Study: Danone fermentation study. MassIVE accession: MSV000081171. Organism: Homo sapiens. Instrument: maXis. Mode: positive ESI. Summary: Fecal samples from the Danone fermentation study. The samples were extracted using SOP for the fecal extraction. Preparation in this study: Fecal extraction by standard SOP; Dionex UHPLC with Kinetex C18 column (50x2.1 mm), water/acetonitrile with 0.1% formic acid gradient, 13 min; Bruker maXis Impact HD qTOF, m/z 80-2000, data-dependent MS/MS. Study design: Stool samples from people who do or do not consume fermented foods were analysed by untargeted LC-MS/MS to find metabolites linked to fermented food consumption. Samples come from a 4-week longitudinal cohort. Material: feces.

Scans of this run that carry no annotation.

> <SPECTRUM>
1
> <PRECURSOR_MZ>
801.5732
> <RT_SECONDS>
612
Product m/z	rel. int.
81.0296	312
87.0434	347
99.0814	297
101.0703	228
117.0890	217
244.1682	181
247.8278	246
380.2532	175
380.7470	190
447.2988	228
467.8112	232
496.3280	172
525.3485	338
679.4708	181
737.4944	205
783.5287	175
787.1995	228
795.5585	356
799.2465	217
799.5666	460
800.0305	211
801.5663	1000

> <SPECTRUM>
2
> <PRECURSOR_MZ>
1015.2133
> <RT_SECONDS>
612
Product m/z	rel. int.
81.0311	385
87.0444	982
88.0491	161
99.0843	212
117.0947	169
359.2009	150
429.2708	158
521.3035	150
930.6267	249
994.6160	180
994.6901	385
995.1884	590
995.6849	275
996.1913	300
996.8916	150
1011.1850	158
1011.5914	158
1012.7039	205
1012.7597	169
1013.2383	348
1013.6757	172
1015.2187	1000

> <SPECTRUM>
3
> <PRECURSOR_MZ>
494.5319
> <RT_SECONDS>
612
Product m/z	rel. int.
90.9757	603
158.9631	820
159.9652	359
190.8981	449
214.2182	346
240.2668	756
242.2468	795
249.0529	423
270.2797	1000
273.1938	397
293.9149	397
325.0293	333
365.1388	308
366.1432	385
399.2315	346
410.4314	577
428.9574	321
437.2407	308
437.7524	359
453.0795	333
458.3176	295
492.5157	397

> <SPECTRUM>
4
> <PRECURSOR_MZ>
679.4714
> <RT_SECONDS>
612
Product m/z	rel. int.
81.0332	42
117.0920	63
137.1062	30
186.1234	22
215.1466	51
233.1776	37
247.1541	23
247.8323	39
313.2069	23
337.1058	521
338.1071	89
365.1361	1000
366.1415	224
367.1378	50
495.2725	24
675.9489	30
676.4668	31
676.7860	24
677.1260	37
677.2394	24
677.4089	254
677.9670	43

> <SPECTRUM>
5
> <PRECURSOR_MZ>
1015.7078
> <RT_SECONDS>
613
Product m/z	rel. int.
87.0433	517
117.0920	301
157.1196	150
179.0761	115
197.1148	117
226.9527	197
233.1792	158
291.2164	115
737.4972	128
823.5202	153
930.6206	153
931.1213	188
969.6845	137
972.1741	126
994.6926	533
995.1756	306
995.6881	246
996.1859	167
1012.7296	164
1013.2231	298
1014.2064	145
1015.7056	1000

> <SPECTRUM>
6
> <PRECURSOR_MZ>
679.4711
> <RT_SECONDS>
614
Product m/z	rel. int.
87.0435	62
117.0903	83
175.1320	56
229.1472	48
337.1034	464
338.1094	81
365.1349	1000
366.1426	171
383.1371	59
439.2022	64
447.2818	46
495.2658	72
496.2892	42
545.3646	41
607.3950	66
608.3977	46
663.4527	125
664.4628	75
676.4548	62
676.7755	51
677.4103	288
677.7080	45

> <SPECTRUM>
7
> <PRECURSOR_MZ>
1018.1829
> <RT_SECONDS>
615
Product m/z	rel. int.
81.0322	20
87.0446	166
200.1230	19
203.1232	19
371.2358	19
685.4284	23
765.5073	28
803.2187	23
994.6713	51
994.7482	19
995.1838	112
995.6774	53
1014.2295	25
1014.7327	21
1015.2059	275
1015.3673	19
1015.5996	31
1015.7012	274
1016.2145	211
1016.5377	25
1016.6018	21
1018.1862	1000

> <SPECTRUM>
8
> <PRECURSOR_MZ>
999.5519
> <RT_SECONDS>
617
Product m/z	rel. int.
337.1041	1000
338.1081	188
339.1115	40
685.4373	190
686.4386	64
687.4397	23

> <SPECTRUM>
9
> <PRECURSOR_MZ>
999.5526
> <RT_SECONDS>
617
Product m/z	rel. int.
337.1043	1000
338.1093	140
339.1045	30
685.4405	146
686.4390	77
687.4370	26
999.5558	21

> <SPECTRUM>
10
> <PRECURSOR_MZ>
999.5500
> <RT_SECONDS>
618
Product m/z	rel. int.
337.1046	1000
338.1077	258
339.1140	23
685.4366	155
686.4405	89
687.4368	22

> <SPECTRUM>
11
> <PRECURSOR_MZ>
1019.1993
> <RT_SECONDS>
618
Product m/z	rel. int.
87.0456	36
331.1763	19
447.3014	19
679.4650	19
685.4286	24
737.4969	36
969.6565	19
972.1846	19
994.6803	54
995.1904	77
995.6878	52
1015.2117	102
1015.7095	114
1016.2236	97
1016.3868	25
1016.6404	29
1016.7347	121
1017.2340	89
1017.4560	28
1017.5651	47
1017.6848	900
1019.2064	1000

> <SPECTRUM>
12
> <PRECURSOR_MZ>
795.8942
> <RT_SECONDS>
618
Product m/z	rel. int.
81.0294	213
87.0428	321
101.0948	249
117.0897	255
233.1754	156
267.1786	218
305.8712	155
389.2488	211
409.2688	235
447.2971	253
467.3030	213
467.8063	144
496.3301	197
496.8380	202
505.3336	164
525.3544	141
525.8549	193
554.3740	210
583.3930	191
737.4985	189
747.4857	158
793.4912	1000

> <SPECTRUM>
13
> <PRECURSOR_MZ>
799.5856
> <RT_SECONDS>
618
Product m/z	rel. int.
87.0438	623
117.0912	837
175.1297	683
267.1776	738
325.2235	566
409.2675	674
438.2872	1000
447.2971	755
467.3142	652
496.3296	545
505.3430	700
525.3520	520
554.3729	661
583.3907	618
612.9089	674
621.4148	502
641.4239	558
670.4627	464
795.5457	987
796.5497	614
796.7956	446
799.5859	459

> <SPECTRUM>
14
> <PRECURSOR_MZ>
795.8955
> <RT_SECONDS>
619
Product m/z	rel. int.
81.0315	413
99.0795	285
117.0884	424
130.0992	152
233.1764	186
305.8758	151
371.2412	192
380.2416	163
438.2926	216
467.3093	326
467.8043	275
496.3347	220
496.8360	184
505.3333	300
554.3661	238
583.3969	174
612.9144	165
621.4161	314
679.4456	176
737.5016	200
792.0293	199
793.4918	1000

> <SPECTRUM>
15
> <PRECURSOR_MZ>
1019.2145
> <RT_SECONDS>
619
Product m/z	rel. int.
87.0425	75
99.0811	28
157.1247	33
337.1028	45
591.3698	28
823.5419	28
939.6108	37
988.6725	36
990.1924	29
994.6778	53
995.1781	76
1015.1317	27
1015.2000	114
1015.7070	131
1016.2110	213
1016.4399	29
1016.7313	135
1017.1628	27
1017.2222	136
1017.5133	44
1017.6835	731
1019.2043	1000

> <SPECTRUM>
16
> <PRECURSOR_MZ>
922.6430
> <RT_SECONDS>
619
Product m/z	rel. int.
87.0440	176
131.0359	141
135.8220	101
261.1086	171
262.1122	165
338.1099	131
677.9609	128
685.4445	192
686.4340	187
789.9772	232
900.3018	104
918.2778	112
918.6261	176
918.9605	422
919.3063	440
919.6369	507
920.1751	171
920.2988	112
920.6649	296
920.7980	117
920.9401	115
922.6386	1000

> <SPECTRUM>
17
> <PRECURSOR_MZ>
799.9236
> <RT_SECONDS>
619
Product m/z	rel. int.
117.0910	572
175.1332	772
233.1738	634
389.2541	355
438.2858	359
447.2766	395
467.3084	1000
467.8088	435
468.3093	402
496.3245	775
505.3286	503
525.3506	420
554.8796	395
561.3558	366
563.3785	413
583.3917	572
679.4656	402
737.5052	747
738.4926	359
795.5450	692
796.2255	435
796.5554	370

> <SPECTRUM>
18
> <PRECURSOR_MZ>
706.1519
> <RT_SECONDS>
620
Product m/z	rel. int.
99.0794	63
116.0787	69
117.0920	148
175.1329	61
317.2113	52
337.1154	71
365.1351	1000
366.1349	192
367.1277	50
400.2321	67
439.1979	50
551.3329	78
686.1220	53
686.8074	107
687.1410	208
687.4664	99
703.6262	63
703.7894	81
704.1694	58
704.4740	291
704.5830	53
706.1458	267

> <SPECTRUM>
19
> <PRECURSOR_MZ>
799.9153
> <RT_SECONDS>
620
Product m/z	rel. int.
87.0433	534
99.0790	613
101.0937	597
117.0908	845
175.1333	819
244.1622	563
305.8690	538
363.9160	718
438.2854	626
447.2889	538
467.3084	1000
496.3226	962
496.8326	647
505.3364	929
525.3521	929
525.8525	853
554.3710	748
554.8773	605
612.4140	555
737.4971	529
794.2390	605
795.5367	971

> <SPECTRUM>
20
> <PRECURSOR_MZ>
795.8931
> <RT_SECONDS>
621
Product m/z	rel. int.
87.0458	271
101.0967	269
117.0919	518
159.1365	218
175.1305	233
215.1510	211
247.8335	220
267.1800	254
371.2439	355
409.2654	349
438.2921	239
447.2948	417
496.3256	368
525.3499	488
554.3782	313
554.8754	256
583.3896	209
612.4161	230
679.4639	317
737.5010	321
747.4873	214
793.4878	1000

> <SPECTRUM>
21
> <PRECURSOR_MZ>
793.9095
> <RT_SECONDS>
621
Product m/z	rel. int.
99.0803	450
115.0746	456
117.0933	950
130.0975	806
175.1326	1000
233.1768	681
244.1591	638
305.8709	556
306.2076	631
447.2914	706
467.3064	706
496.3264	644
503.3206	587
505.3326	719
525.8481	662
554.8693	563
583.3942	662
679.4623	875
737.4988	450
748.5244	481
791.5309	694
792.0349	894

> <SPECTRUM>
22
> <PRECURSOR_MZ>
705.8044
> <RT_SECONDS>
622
Product m/z	rel. int.
81.0321	104
87.0431	103
99.0811	48
175.1325	59
215.1466	47
226.9507	44
248.1642	51
337.1076	51
365.0941	76
365.1365	1000
366.1407	252
367.1385	63
686.8033	49
687.1397	51
687.4699	59
690.1323	54
702.4196	60
703.0249	46
703.5611	120
703.8151	82
704.1461	83
705.8082	621

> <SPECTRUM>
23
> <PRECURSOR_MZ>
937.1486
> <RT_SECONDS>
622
Product m/z	rel. int.
184.8916	122
271.1175	80
300.2076	171
338.1183	67
347.1980	69
356.2101	80
371.2506	104
374.3283	80
401.1967	82
802.5230	69
802.8835	71
803.2263	122
803.5674	67
838.1547	71
852.1153	67
913.6373	108
914.6389	106
932.6443	141
934.1541	108
934.6525	253
935.6481	82
937.1426	1000

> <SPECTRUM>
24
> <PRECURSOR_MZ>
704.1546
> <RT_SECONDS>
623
Product m/z	rel. int.
87.0441	92
117.0882	51
157.1055	61
158.9645	74
203.1291	67
229.1471	72
248.1653	83
266.7678	55
296.2033	84
313.2028	61
365.1389	1000
366.1431	71
467.8112	63
530.3678	70
596.7775	64
688.1868	63
693.0490	53
700.4888	63
701.5432	70
702.0024	91
702.1786	61
704.1543	303

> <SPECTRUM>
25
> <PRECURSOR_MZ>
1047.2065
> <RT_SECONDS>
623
Product m/z	rel. int.
81.0351	70
87.0456	80
261.1743	70
344.7231	51
365.1314	58
418.7788	64
473.2587	64
679.4657	66
765.4974	68
828.9155	56
934.3796	56
957.6304	53
961.1698	58
989.0922	56
1018.2093	62
1024.7120	144
1030.0739	53
1044.2273	200
1044.4586	64
1044.7268	218
1045.2505	163
1047.2018	1000

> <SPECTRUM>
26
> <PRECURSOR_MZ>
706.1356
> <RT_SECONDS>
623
Product m/z	rel. int.
81.0308	41
87.0422	58
117.0903	37
175.1273	32
203.1259	60
244.1630	33
247.8342	43
337.1056	64
363.9177	51
365.1361	1000
366.1407	89
367.1414	40
686.1171	31
687.1418	43
687.8256	31
700.9285	31
703.4907	78
703.8142	103
704.1507	151
704.4253	37
704.4822	140
704.5699	44

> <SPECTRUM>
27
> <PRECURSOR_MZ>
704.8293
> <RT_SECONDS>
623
Product m/z	rel. int.
81.0299	73
87.0457	105
101.0997	113
175.1308	78
200.1217	90
233.1763	146
235.1698	67
242.2277	66
335.2198	79
365.0963	143
365.1379	1000
366.1411	152
367.1464	84
700.9910	87
701.3949	93
701.9957	72
702.3384	76
702.4943	131
702.8328	79
704.8249	213

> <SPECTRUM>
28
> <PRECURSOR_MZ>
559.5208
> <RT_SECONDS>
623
Product m/z	rel. int.
76.0737	22
87.0458	49
90.9742	25
120.9854	18
145.0860	21
168.0713	25
201.0017	18
244.0337	22
281.2227	31
312.2806	28
315.2140	20
337.1002	21
411.2861	38
457.2840	39
515.2114	27
515.3173	50
516.3222	26
533.1650	21
543.4265	18
557.3731	25
557.4388	28
559.5209	1000

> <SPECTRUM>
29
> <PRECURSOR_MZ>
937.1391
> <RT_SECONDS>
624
Product m/z	rel. int.
157.1237	112
329.2582	66
345.2455	74
780.5392	68
816.0610	65
873.0803	80
881.9388	108
891.5936	68
897.8358	68
913.6443	120
914.1184	108
914.6330	95
915.6245	91
932.6790	91
933.1380	97
933.6401	85
934.1520	279
934.6442	129
934.6823	186
934.7414	74
935.1569	78
937.1440	1000

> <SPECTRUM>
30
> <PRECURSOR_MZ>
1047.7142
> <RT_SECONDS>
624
Product m/z	rel. int.
87.0433	153
200.1235	157
203.1288	230
338.1199	128
341.1939	137
365.1397	118
451.2797	121
650.4141	109
686.1148	112
712.9006	112
959.6793	179
1016.4541	102
1018.7103	112
1023.7130	141
1024.2124	188
1024.7423	131
1025.7272	118
1044.2157	335
1044.7114	521
1045.2268	546
1045.7469	208
1047.7080	1000

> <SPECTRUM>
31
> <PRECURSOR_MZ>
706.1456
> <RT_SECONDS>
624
Product m/z	rel. int.
81.0312	42
87.0435	115
101.0956	62
186.1217	91
200.1219	68
233.1729	97
277.1818	46
365.1368	804
366.1413	287
389.2479	45
533.3342	46
683.9490	52
686.8095	59
702.4839	46
702.9335	42
703.0294	56
703.4702	49
703.7400	46
703.8157	154
704.1594	162
704.4987	248
706.1447	1000

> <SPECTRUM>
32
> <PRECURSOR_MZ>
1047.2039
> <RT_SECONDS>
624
Product m/z	rel. int.
81.0682	32
87.0424	175
117.0935	54
184.8814	37
319.2089	42
337.1107	45
391.1368	33
562.0267	33
573.3626	33
821.8848	41
963.2393	35
1017.6901	50
1018.1971	52
1019.7105	34
1022.0348	41
1023.7102	61
1024.1930	54
1024.6980	63
1044.2454	185
1044.7244	209
1045.2389	130
1047.2080	1000

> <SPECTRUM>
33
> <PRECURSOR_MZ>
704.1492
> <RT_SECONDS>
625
Product m/z	rel. int.
81.0278	91
87.0434	371
99.0790	83
117.0886	114
157.1257	83
175.1356	86
200.1226	132
203.1256	164
247.8291	117
292.2158	78
295.8532	86
315.1739	78
315.2008	107
365.1352	1000
366.1413	181
446.5310	81
699.1446	94
701.4007	98
702.1616	92

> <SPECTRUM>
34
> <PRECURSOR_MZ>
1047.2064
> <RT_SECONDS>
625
Product m/z	rel. int.
87.0437	113
203.1299	46
388.2632	28
417.2442	31
442.1041	27
506.3508	22
797.5207	22
803.2289	27
823.5361	24
946.1298	23
949.6522	25
960.6487	35
995.1545	35
1023.6522	30
1024.2120	43
1025.1823	46
1042.8374	31
1044.2235	224
1044.7389	170
1045.2343	138
1045.6758	26
1047.2045	1000

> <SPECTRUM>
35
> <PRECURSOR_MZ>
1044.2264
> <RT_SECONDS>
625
Product m/z	rel. int.
87.0406	187
117.0876	556
226.9550	363
229.1388	193
389.8797	187
399.2266	175
402.7751	187
415.2293	164
757.0155	216
802.7988	193
803.2222	228
873.3765	175
987.0723	211
1011.7401	187
1023.6920	363
1023.7274	380
1024.1986	497
1024.6954	287
1025.2057	398
1041.7346	304
1042.2550	339
1044.2251	1000

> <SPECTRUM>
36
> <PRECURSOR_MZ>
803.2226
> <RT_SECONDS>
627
Product m/z	rel. int.
87.0445	18
325.2228	19
363.9137	20
389.2548	25
409.2687	24
438.2893	24
447.2979	26
467.3101	24
496.3302	21
505.3394	17
525.3575	17
525.8528	17
554.3762	17
554.8676	20
583.3895	18
679.4608	20
737.5058	30
795.5522	31
800.5660	19
801.2407	125
801.5744	185
803.2244	1000

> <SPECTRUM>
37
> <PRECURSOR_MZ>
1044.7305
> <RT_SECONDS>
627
Product m/z	rel. int.
81.0318	82
87.0445	355
175.1306	110
353.2307	86
383.2622	96
560.5224	86
575.4742	79
802.8985	130
803.5609	158
857.6163	86
880.0445	86
912.6599	82
921.5675	91
991.6707	79
998.6733	86
1016.0533	86
1018.6878	103
1024.2006	309
1024.7089	151
1040.1813	94
1041.7616	312
1044.7291	1000

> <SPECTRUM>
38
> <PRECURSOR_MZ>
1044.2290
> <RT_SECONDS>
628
Product m/z	rel. int.
87.0440	347
203.1313	87
261.1650	168
273.1798	100
319.2100	100
438.0596	87
533.3395	129
559.5195	108
662.5895	87
802.8179	108
823.5352	97
909.3021	92
960.1426	103
993.6959	105
997.6620	100
1023.7076	258
1024.2089	174
1024.7089	192
1025.7030	89
1041.7358	218
1042.2756	182
1044.2343	1000

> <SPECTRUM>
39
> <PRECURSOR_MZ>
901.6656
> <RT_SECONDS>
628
Product m/z	rel. int.
87.0426	87
200.1224	78
344.9151	65
365.1392	99
503.2506	84
538.2623	124
559.5170	1000
560.5202	454
561.5204	94
581.2631	102
607.2642	76
879.5950	73
880.9292	66
886.5826	66
898.0003	83
898.3111	97
899.1423	109
899.3088	74
899.6223	476
899.7991	73
899.9656	535
900.1280	96

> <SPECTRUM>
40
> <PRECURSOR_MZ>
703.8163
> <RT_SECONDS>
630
Product m/z	rel. int.
81.0306	242
87.0442	281
117.0920	326
186.1256	132
215.1487	176
233.1794	180
247.8290	275
258.1639	227
267.1753	200
351.2301	134
365.1365	1000
366.1386	192
380.2382	151
417.2500	161
438.2795	153
467.3136	130
699.1594	138
703.8154	496

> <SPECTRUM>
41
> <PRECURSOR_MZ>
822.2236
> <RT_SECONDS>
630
Product m/z	rel. int.
87.0441	175
99.0803	186
101.0980	142
229.1274	113
261.1697	142
445.2793	126
561.4778	124
706.8201	119
802.8325	124
802.8904	1000
803.2283	946
803.5582	752
803.8998	186
817.8859	237
818.5742	129
818.6047	173
818.9215	178
819.5707	129
819.9068	371
820.2411	577
820.5683	776
822.2198	863

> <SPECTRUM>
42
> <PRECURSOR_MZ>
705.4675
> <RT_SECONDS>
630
Product m/z	rel. int.
81.0315	89
87.0439	179
117.0889	76
175.1340	86
186.1261	48
200.1197	61
203.1301	61
215.1470	59
226.9525	55
229.1392	53
244.1614	91
258.1674	56
365.1341	576
366.1419	100
409.2697	46
621.4192	48
632.4521	48
679.4605	57
703.2328	84
703.5134	68
703.8129	107
705.4677	1000

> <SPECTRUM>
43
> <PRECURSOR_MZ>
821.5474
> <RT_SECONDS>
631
Product m/z	rel. int.
81.0313	183
101.0689	215
175.1368	178
221.1413	242
385.0629	169
738.5032	196
783.7744	247
801.0449	215
802.8857	813
803.2271	758
803.3901	192
803.5556	1000
803.8965	722
806.5652	388
813.2574	178
817.5572	265
817.8851	206
818.2291	320
818.5756	470
818.9143	292
819.5956	233
819.9000	735

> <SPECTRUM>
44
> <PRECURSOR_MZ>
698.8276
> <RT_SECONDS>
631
Product m/z	rel. int.
87.0423	1000
90.9764	373
101.0946	513
117.0907	893
175.1348	320
226.9529	360
233.1727	780
352.2204	287
359.2024	267
362.9217	293
429.2926	267
496.3327	280
559.5144	946
560.5231	687
629.0346	320
678.6500	280
680.4639	287
695.2238	347
695.4730	580
695.9603	393
696.4681	646
696.6606	307

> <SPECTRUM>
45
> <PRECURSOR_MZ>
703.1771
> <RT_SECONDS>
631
Product m/z	rel. int.
81.0309	506
87.0434	789
99.0816	153
117.0906	470
175.1320	164
186.1273	207
215.1487	177
229.1397	196
247.8276	166
273.1833	243
316.2073	142
351.7259	142
363.9210	173
365.1386	1000
626.9625	148
699.4714	380
699.9831	177
700.4944	187

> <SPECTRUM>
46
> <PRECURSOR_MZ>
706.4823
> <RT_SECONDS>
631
Product m/z	rel. int.
81.0317	35
87.0441	77
101.0959	22
117.0927	52
200.1209	46
215.1447	30
229.1428	31
233.1717	40
247.8294	28
267.1775	22
337.1058	34
365.1364	229
366.1412	46
702.9756	29
703.2287	26
703.4803	22
703.8120	110
704.1536	82
704.4859	121
704.8210	87
704.9744	35
706.4846	1000

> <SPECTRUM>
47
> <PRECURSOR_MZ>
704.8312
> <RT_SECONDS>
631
Product m/z	rel. int.
81.0311	233
87.0431	291
117.0919	253
175.1357	93
186.1217	122
215.1428	93
229.1463	99
233.1779	106
244.1659	93
258.1581	121
267.1732	97
287.1885	87
365.1378	1000
366.1410	117
389.2518	125
621.4246	137
700.9767	90
701.4768	116
702.4859	267
702.9971	117
703.2264	190
704.8219	444

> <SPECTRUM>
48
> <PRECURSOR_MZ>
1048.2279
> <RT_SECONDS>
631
Product m/z	rel. int.
87.0419	59
226.9479	26
387.2379	25
622.4037	34
737.4934	26
744.4767	27
853.5825	29
939.6220	28
1023.7134	61
1024.1918	65
1024.7035	64
1039.1932	38
1044.2229	137
1044.7377	195
1045.2441	184
1045.7461	99
1046.1191	31
1046.1938	54
1046.2526	31
1046.2742	37
1046.7065	1000
1048.2230	842

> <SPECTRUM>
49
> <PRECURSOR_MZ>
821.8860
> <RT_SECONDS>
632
Product m/z	rel. int.
87.0423	112
203.1322	73
258.1647	92
287.1852	78
315.1989	73
337.0966	104
671.4733	77
764.1859	103
770.2182	72
786.5292	77
802.8885	387
803.2183	312
803.5556	492
803.9033	109
804.2245	161
818.2438	152
818.5765	165
818.9129	129
819.5961	89
819.9040	162
820.2388	424
821.8879	1000

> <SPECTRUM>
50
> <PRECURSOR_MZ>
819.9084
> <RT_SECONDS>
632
Product m/z	rel. int.
87.0442	739
90.9737	294
115.0775	299
313.1951	250
315.2065	402
326.8859	250
792.6755	234
793.7067	266
802.8858	500
803.2236	473
806.2183	310
806.5653	266
815.5540	419
816.0646	978
816.4745	239
816.5653	1000
817.0657	419
817.5700	369
817.7049	266
817.8976	332
818.2614	294
819.9095	593

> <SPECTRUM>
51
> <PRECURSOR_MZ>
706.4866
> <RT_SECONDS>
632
Product m/z	rel. int.
81.0313	28
87.0428	58
117.0891	55
175.1327	34
186.1206	29
200.1220	36
215.1434	33
267.1777	39
273.1906	28
305.8719	21
344.9014	29
365.1351	268
366.1341	37
417.2450	27
679.4678	22
703.2258	22
703.4836	22
703.8165	50
704.1513	94
704.4852	121
704.8288	98
706.4805	1000

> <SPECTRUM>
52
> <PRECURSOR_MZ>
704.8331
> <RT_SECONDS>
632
Product m/z	rel. int.
81.0305	287
87.0436	360
99.0787	89
117.0906	219
175.1313	186
200.1192	100
233.1775	160
267.1764	199
341.1861	88
344.8971	92
365.1338	1000
371.2424	128
389.2490	137
438.2902	105
612.4107	91
621.4175	106
699.1541	87
699.5057	85
701.2928	98
702.5046	109

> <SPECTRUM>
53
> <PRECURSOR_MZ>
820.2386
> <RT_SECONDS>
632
Product m/z	rel. int.
81.0331	263
87.0430	1000
99.0786	283
203.1253	361
233.1729	239
568.3316	263
737.5035	263
787.5333	263
802.8793	956
803.2175	829
803.8837	293
804.4570	273
806.2690	229
816.0298	541
816.5728	288
817.0659	283
817.1989	332
817.3019	263
817.5538	395
818.2289	439
818.5692	439
820.2268	800

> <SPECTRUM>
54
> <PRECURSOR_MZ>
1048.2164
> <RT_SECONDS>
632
Product m/z	rel. int.
87.0435	76
117.0884	33
215.1448	34
337.1023	33
365.1214	40
417.2462	54
475.2833	43
505.3347	30
621.4194	32
737.4951	39
875.8260	41
1023.6820	95
1025.1891	42
1044.2253	120
1044.7106	135
1045.1141	39
1045.2166	141
1045.2922	38
1045.7349	141
1046.2512	110
1046.7034	894
1048.2258	1000

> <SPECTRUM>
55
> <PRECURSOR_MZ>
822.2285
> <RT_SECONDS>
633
Product m/z	rel. int.
87.0439	173
261.1631	82
316.2100	67
325.9008	88
371.2473	70
481.7781	67
485.3018	75
559.5149	72
775.9827	70
777.5620	67
783.9911	69
802.8953	329
803.2211	505
803.5479	421
803.8960	323
818.2370	106
818.5698	93
819.2495	67
819.8892	147
820.2287	265
820.5659	441
822.2226	1000

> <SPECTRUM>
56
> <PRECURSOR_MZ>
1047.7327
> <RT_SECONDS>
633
Product m/z	rel. int.
87.0448	509
157.1040	154
186.1250	421
216.9231	192
297.2175	168
349.2575	159
447.2957	234
480.7917	154
545.3622	168
655.9130	182
679.4645	206
876.5934	159
1012.8832	182
1020.2223	173
1023.7172	341
1024.2087	351
1032.1544	173
1044.2129	837
1044.7292	1000
1045.2238	981
1045.7560	659
1046.2235	622

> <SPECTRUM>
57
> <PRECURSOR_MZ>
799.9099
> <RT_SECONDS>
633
Product m/z	rel. int.
99.0810	578
117.0892	367
157.1207	516
233.1707	369
409.2620	416
438.2916	709
438.7853	444
447.2882	1000
467.3058	646
467.8132	320
496.3264	600
496.8356	355
525.3479	387
525.8532	478
554.3703	660
563.3812	398
583.3923	511
621.4196	442
679.4614	491
737.5008	636
795.5482	900
795.9009	436

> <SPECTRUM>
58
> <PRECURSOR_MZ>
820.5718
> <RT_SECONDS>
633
Product m/z	rel. int.
81.0300	228
226.9622	244
233.1793	249
313.2057	304
649.4025	238
682.9448	244
685.4304	269
786.5034	238
802.8838	797
803.2281	639
803.5490	741
803.8934	609
806.8853	304
816.5740	264
817.0639	380
817.2932	320
817.5667	345
817.6594	320
817.8777	330
818.2375	614
818.9155	355
820.5731	1000

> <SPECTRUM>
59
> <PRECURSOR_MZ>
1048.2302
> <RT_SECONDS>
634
Product m/z	rel. int.
87.0415	70
175.1327	44
233.1727	52
273.1998	37
332.7277	43
505.3377	29
649.4331	34
680.4568	29
853.5782	38
1024.2012	45
1024.7170	45
1030.3549	33
1038.7283	32
1044.2262	41
1044.7256	97
1045.2311	139
1045.6289	52
1045.7416	126
1046.2621	132
1046.5476	33
1046.7054	594
1048.2286	1000

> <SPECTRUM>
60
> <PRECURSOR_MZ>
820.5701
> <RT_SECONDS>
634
Product m/z	rel. int.
87.0432	791
101.0735	269
157.1244	280
365.2363	258
585.3819	247
621.4147	242
786.0204	231
802.8287	264
802.8853	1000
803.2245	824
803.5553	830
816.5636	302
816.7913	231
817.0527	495
817.5240	374
817.5776	341
817.6722	269
817.9005	462
818.2310	538
818.5163	440
818.5812	538
820.5603	643

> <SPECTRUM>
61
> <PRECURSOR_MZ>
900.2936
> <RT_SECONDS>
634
Product m/z	rel. int.
87.0446	109
175.1322	79
213.1039	109
226.9562	99
264.1817	83
360.2651	88
365.1382	129
467.3128	72
496.3217	89
553.8865	74
559.5102	108
560.5136	139
874.0472	80
878.6003	77
880.0958	85
886.5662	72
896.9958	85
897.9728	273
898.3102	191
898.5801	85
898.6411	86
900.2942	1000

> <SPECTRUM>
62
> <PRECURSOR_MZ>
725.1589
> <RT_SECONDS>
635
Product m/z	rel. int.
87.0435	176
117.0876	76
200.1298	53
203.1277	63
329.1707	55
337.0993	70
528.4500	66
589.1243	54
685.4363	1000
686.4390	321
687.4438	80
705.8018	62
706.1540	98
706.4987	81
706.8361	55
719.4970	67
720.3747	59
721.5040	76
722.6742	66
723.5007	96
723.6032	66
725.1510	368

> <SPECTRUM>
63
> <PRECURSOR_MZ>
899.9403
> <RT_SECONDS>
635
Product m/z	rel. int.
117.0913	452
157.1225	487
313.7051	400
438.2939	522
467.8127	391
521.2442	661
554.3752	635
554.8687	383
559.5264	1000
612.9177	391
625.4043	374
803.9069	661
815.0573	400
815.5384	348
878.6057	435
879.5987	861
896.6423	487
896.7005	400
897.6716	818
897.9727	922
898.2890	661
898.3320	704
